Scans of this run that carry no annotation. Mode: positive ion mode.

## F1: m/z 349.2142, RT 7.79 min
75.894 <4>;
88.076 <19>;
144.053 <5>;
147.815 <4>;
303.914 <5>;
349.210 <100>

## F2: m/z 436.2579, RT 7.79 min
96.018 <3>;
113.000 <11>;
163.073 <4>;
164.081 <5>;
169.026 <7>;
287.198 <91>;
288.201 <7>;
363.231 <4>;
436.258 <100>

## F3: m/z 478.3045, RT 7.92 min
62.982 <4>;
109.064 <2>;
120.081 <3>;
186.066 <4>;
193.132 <2>;
225.787 <3>;
315.230 <45>;
316.232 <3>;
389.110 <2>;
447.226 <4>;
478.304 <100>

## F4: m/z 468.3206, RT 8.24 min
172.050 <8>;
173.057 <4>;
187.036 <1>;
213.089 <3>;
319.261 <19>;
320.265 <2>;
468.321 <100>

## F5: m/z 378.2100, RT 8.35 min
57.070 <3>;
69.070 <4>;
72.937 <6>;
86.096 <6>;
128.964 <4>;
218.868 <4>;
333.148 <14>;
335.167 <58>;
336.172 <6>;
337.182 <100>;
338.186 <7>;
353.177 <5>;
355.193 <90>;
356.196 <7>;
378.208 <7>

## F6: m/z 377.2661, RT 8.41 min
52.033 <4>;
57.070 <6>;
68.064 <5>;
80.963 <4>;
89.974 <4>;
168.155 <4>;
188.949 <4>;
222.858 <5>;
240.037 <10>;
335.167 <25>;
337.181 <43>;
355.193 <19>;
357.029 <5>;
375.328 <5>;
377.266 <100>

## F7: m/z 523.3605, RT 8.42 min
194.201 <5>;
201.829 <5>;
211.840 <5>;
350.378 <20>;
523.360 <100>

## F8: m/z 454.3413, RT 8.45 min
172.050 <13>;
189.867 <1>;
305.281 <10>;
387.421 <1>;
454.341 <100>

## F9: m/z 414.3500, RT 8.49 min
69.070 <3>;
81.070 <3>;
83.086 <4>;
95.085 <4>;
150.068 <24>;
151.075 <100>;
152.081 <9>;
165.091 <7>;
177.091 <12>;
191.106 <37>;
205.122 <11>;
414.349 <59>

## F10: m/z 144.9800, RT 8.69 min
62.929 <20>;
103.955 <10>;
121.966 <100>;
144.982 <5>

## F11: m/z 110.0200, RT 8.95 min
67.054 <8>;
69.045 <4>;
72.937 <3>;
77.999 <10>;
87.004 <100>;
96.009 <8>

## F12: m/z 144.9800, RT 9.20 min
62.929 <22>;
103.956 <11>;
121.966 <100>;
144.982 <6>

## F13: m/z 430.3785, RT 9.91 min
50.030 <4>;
55.006 <4>;
71.086 <4>;
76.104 <4>;
149.096 <6>;
164.083 <7>;
165.091 <100>;
177.091 <7>;
192.862 <5>;
205.122 <29>;
233.153 <22>;
290.115 <4>;
430.379 <38>

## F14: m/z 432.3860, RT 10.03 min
86.892 <4>;
136.088 <5>;
138.099 <3>;
164.083 <43>;
165.091 <100>;
166.095 <69>;
167.097 <5>;
205.122 <8>;
206.125 <6>;
253.125 <3>;
293.701 <4>;
306.937 <3>;
360.022 <4>;
432.386 <30>

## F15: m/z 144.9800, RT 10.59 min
62.929 <15>;
103.955 <11>;
120.965 <3>;
121.966 <100>

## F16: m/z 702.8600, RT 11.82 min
90.977 <55>;
158.964 <60>;
226.952 <100>;
362.926 <14>

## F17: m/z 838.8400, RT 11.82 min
90.977 <44>;
102.000 <4>;
129.003 <4>;
158.964 <51>;
226.951 <100>;
244.981 <5>;
285.929 <5>;
362.927 <9>;
430.910 <6>

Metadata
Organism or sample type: Homo sapiens
MS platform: Q Exactive
Preparation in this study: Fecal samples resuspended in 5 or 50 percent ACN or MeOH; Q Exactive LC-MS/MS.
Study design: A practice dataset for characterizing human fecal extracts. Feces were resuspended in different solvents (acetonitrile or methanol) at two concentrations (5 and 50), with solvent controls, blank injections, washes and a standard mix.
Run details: extract: 50% acetonitrile; material: feces
Dataset: Fecal characterization test dataset
MassIVE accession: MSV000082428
